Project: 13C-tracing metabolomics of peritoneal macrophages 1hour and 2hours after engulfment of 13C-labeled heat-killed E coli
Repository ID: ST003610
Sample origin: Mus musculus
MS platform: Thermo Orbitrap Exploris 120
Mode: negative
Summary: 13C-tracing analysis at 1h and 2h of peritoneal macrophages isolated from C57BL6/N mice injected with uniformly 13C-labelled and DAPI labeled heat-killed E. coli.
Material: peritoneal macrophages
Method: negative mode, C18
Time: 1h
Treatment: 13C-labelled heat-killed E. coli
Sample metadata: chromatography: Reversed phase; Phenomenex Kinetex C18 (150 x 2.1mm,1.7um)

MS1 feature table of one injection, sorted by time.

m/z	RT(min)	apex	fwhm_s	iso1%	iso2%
355.199	1.70	7.6e4	1	-	-
545.739	1.70	5.1e5	1	58	-
321.095	1.70	4.8e5	1	-	-
418.712	1.70	3.2e5	1	44	-
260.104	1.70	2.0e5	1	-	-
268.059	1.70	1.9e5	1	-	-
389.187	1.70	1.6e5	1	-	-
766.856	1.70	1.3e5	1	-	-
116.907	1.70	1.3e5	1	-	-
358.198	1.70	1.1e5	1	-	-
328.188	1.70	1.1e5	2	-	-
594.267	1.70	9.1e4	1	-	-
199.098	1.70	8.4e4	4	-	-
273.098	1.70	3.8e5	1	-	-
375.166	1.70	1.6e5	2	-	-
838.432	1.70	1.5e5	1	-	-
406.199	1.70	1.5e5	1	-	-
118.904	1.70	1.3e5	1	-	-
316.188	1.70	1.3e5	1	-	-
343.199	1.70	1.1e5	1	-	-
642.346	1.70	1.1e5	1	-	-
813.416	1.70	1.1e5	1	-	-
610.268	1.70	9.0e4	1	-	-
400.220	1.70	8.6e4	1	-	-
275.114	1.71	3.6e5	1	-	-
414.236	1.71	1.1e5	1	-	-
350.172	1.71	8.1e4	2	-	-
259.119	1.71	6.4e5	1	13	18
85.029	1.71	2.0e5	1	-	-
257.103	1.71	1.9e5	2	-	-
951.915	1.71	1.3e5	1	-	-
839.919	1.71	1.2e5	1	84	-
858.118	1.71	1.2e5	1	-	-
392.183	1.71	9.9e4	1	-	-
916.928	1.71	9.1e4	1	-	-
405.214	1.71	8.4e4	2	-	-
446.241	1.71	8.3e4	1	-	-
348.156	1.71	8.1e4	2	-	-
326.209	1.71	7.8e4	2	-	-
692.864	1.71	7.6e4	1	-	-
261.134	1.72	6.3e5	1	13	-
344.219	1.72	2.3e5	1	-	-
302.151	1.72	1.9e5	1	-	-
634.274	1.72	1.5e5	1	119	-
200.129	1.72	1.1e5	2	-	-
483.257	1.72	1.0e5	2	-	-
575.783	1.72	1.0e5	1	42	-
212.002	1.72	9.4e4	1	-	-
612.373	1.72	8.8e4	1	-	-
320.162	1.72	8.5e4	1	-	-
343.096	1.72	8.2e4	1	-	-
444.247	1.72	8.1e4	2	-	-
295.112	1.72	6.2e5	1	14	-
917.970	1.72	2.5e5	1	92	-
185.028	1.72	2.2e5	2	-	-
330.204	1.72	1.6e5	3	-	-
314.209	1.72	9.8e4	2	-	-
213.012	1.72	8.8e4	1	-	-
357.214	1.72	8.4e4	3	-	-
468.283	1.72	8.1e4	2	-	-
337.123	1.73	3.6e5	1	-	-
360.239	1.73	1.8e5	1	20	-
334.123	1.73	1.2e5	1	-	-
300.193	1.73	1.1e5	3	-	-
279.081	1.73	8.3e4	1	-	-
546.789	1.73	1.9e5	1	51	-
273.134	1.73	1.3e5	5	-	-
342.240	1.73	1.3e5	1	-	-
806.984	1.73	1.2e5	1	-	-
364.188	1.73	9.9e4	2	-	-
806.784	1.73	8.5e4	1	-	-
632.325	1.73	8.2e4	1	-	-
171.103	1.74	6.0e5	6	-	-
624.840	1.74	2.3e5	2	57	-
340.224	1.74	1.6e5	2	-	-
517.241	1.74	1.4e5	2	-	-
178.067	1.74	1.2e5	2	-	-
807.900	1.74	1.2e5	1	93	-
577.281	1.74	9.5e4	2	38	-
353.049	1.74	9.4e4	1	-	-
342.088	1.74	8.9e4	1	-	-
256.155	1.74	8.2e4	2	-	-
334.177	1.74	7.9e4	2	-	-
557.331	1.74	5.4e5	1	26	-
316.167	1.74	2.5e5	1	24	-
243.124	1.74	2.5e5	3	13	-
182.010	1.74	2.4e5	2	-	-
157.087	1.74	1.4e5	20	-	-
231.124	1.74	8.3e4	2	-	-
212.979	1.74	5.1e5	2	-	-
361.150	1.74	4.6e5	1	16	-
333.092	1.74	3.9e5	1	15	-
145.043	1.74	3.8e5	2	14	-
192.049	1.74	2.9e5	1	-	-
159.103	1.74	1.7e5	2	-	-
185.075	1.74	1.5e5	2	-	-
213.015	1.74	1.3e5	2	-	-
189.077	1.74	9.1e4	1	-	-
241.996	1.74	8.8e4	1	-	-
209.095	1.74	8.4e4	1	-	-
289.102	1.74	7.8e4	1	-	-
255.124	1.74	7.6e4	6	-	-
311.140	1.75	5.0e5	1	17	-
287.150	1.75	2.1e5	2	-	-
236.971	1.75	1.9e5	65	-	-
403.197	1.75	1.6e5	1	-	-
232.975	1.75	1.3e5	61	-	-
231.160	1.75	1.2e5	2	-	-
944.797	1.75	1.1e5	1	155	-
275.150	1.75	9.5e4	1	-	-
601.235	1.75	9.5e4	1	-	-
573.176	1.75	8.3e4	1	-	-
173.118	1.75	3.6e5	5	11	-
297.171	1.75	2.8e5	1	-	-
183.103	1.75	2.3e5	3	-	-
461.167	1.75	2.2e5	1	16	-
187.010	1.75	1.9e5	5	-	-
100.934	1.75	1.8e5	10	-	-
350.151	1.75	1.3e5	1	-	-
295.122	1.75	1.3e5	1	-	-
174.955	1.75	1.1e5	61	-	-
192.083	1.75	1.0e5	2	-	-
341.160	1.75	9.2e4	1	-	-
144.923	1.75	9.2e4	7	-	-
214.145	1.76	6.1e5	1	11	-
235.974	1.76	4.3e5	14	-	-
207.106	1.76	3.0e5	1	-	-
115.921	1.76	1.2e5	10	-	-
143.916	1.76	1.1e5	5	-	-
213.026	1.76	8.3e4	2	-	-
512.269	1.76	1.3e5	2	39	-
165.056	1.76	1.2e5	2	-	-
241.074	1.77	8.1e5	2	-	-
112.986	1.77	7.0e5	18	-	-
234.976	1.77	5.2e5	66	8	-
239.129	1.77	1.7e5	1	-	-
202.091	1.77	1.3e5	2	-	-
262.033	1.77	1.2e5	2	-	-
345.119	1.77	1.0e5	1	-	-
227.041	1.77	8.8e4	3	-	-
236.096	1.77	3.9e5	1	-	-
227.129	1.77	2.7e5	4	14	-
234.064	1.77	1.4e5	2	-	-
257.139	1.77	1.3e5	6	-	-
269.140	1.77	1.1e5	5	-	-
213.113	1.77	1.0e5	5	-	-
211.098	1.77	9.4e4	4	-	-
359.135	1.77	9.1e4	2	-	-
207.106	1.78	6.5e5	1	-	-
117.929	1.78	4.7e5	3	-	-
224.056	1.78	9.4e4	2	-	-
497.188	1.78	8.7e4	2	-	-
329.191	1.78	7.7e4	2	-	-
185.118	1.78	6.1e5	5	-	-
241.574	1.78	1.6e5	2	-	-
175.080	1.78	1.2e5	5	-	-
483.152	1.78	1.1e5	2	-	-
242.070	1.78	8.1e4	1	-	-
103.040	1.79	6.6e5	3	-	-
189.077	1.79	3.1e5	2	-	-
185.082	1.79	3.1e5	3	-	-
687.272	1.79	3.0e5	1	46	-
281.143	1.79	2.9e5	2	15	-
417.213	1.79	2.9e5	2	-	-
87.009	1.79	2.2e5	6	-	-
245.139	1.79	2.2e5	3	-	-
239.069	1.79	1.9e5	2	-	-
441.198	1.79	1.6e5	1	-	-
171.066	1.79	1.4e5	2	-	-
289.129	1.79	1.3e5	4	-	-
247.072	1.79	1.1e5	2	-	-
331.140	1.79	9.9e4	3	-	-
303.145	1.79	9.4e4	6	-	-
547.113	1.79	9.1e4	1	-	-
201.077	1.79	7.9e4	6	-	-
497.168	1.79	5.9e5	2	26	9
355.029	1.79	3.9e5	4	-	-
322.000	1.79	2.6e5	6	-	-
380.051	1.79	2.4e5	3	-	-
363.061	1.79	2.2e5	4	-	-
519.149	1.79	2.0e5	2	30	-
317.124	1.79	8.5e4	4	-	-
216.106	1.79	8.0e4	1	-	-
217.010	1.79	7.7e4	1	-	-
249.078	1.79	3.7e5	2	27	-
367.032	1.79	1.5e5	4	-	-
290.028	1.79	1.5e5	7	-	-
389.146	1.79	9.3e4	2	-	-
117.929	1.80	6.5e5	1	-	-
126.965	1.80	5.1e5	53	-	-
255.088	1.80	4.1e5	2	29	-
301.166	1.80	2.3e5	2	-	-
241.108	1.80	1.2e5	5	-	-
80.917	1.80	4.7e5	36	-	-
239.070	1.80	2.8e5	5	-	-
434.991	1.80	1.7e5	4	-	-
354.031	1.80	1.6e5	4	-	-
273.127	1.80	1.3e5	1	-	-
279.127	1.80	1.2e5	4	-	-
289.166	1.80	8.7e4	10	-	-
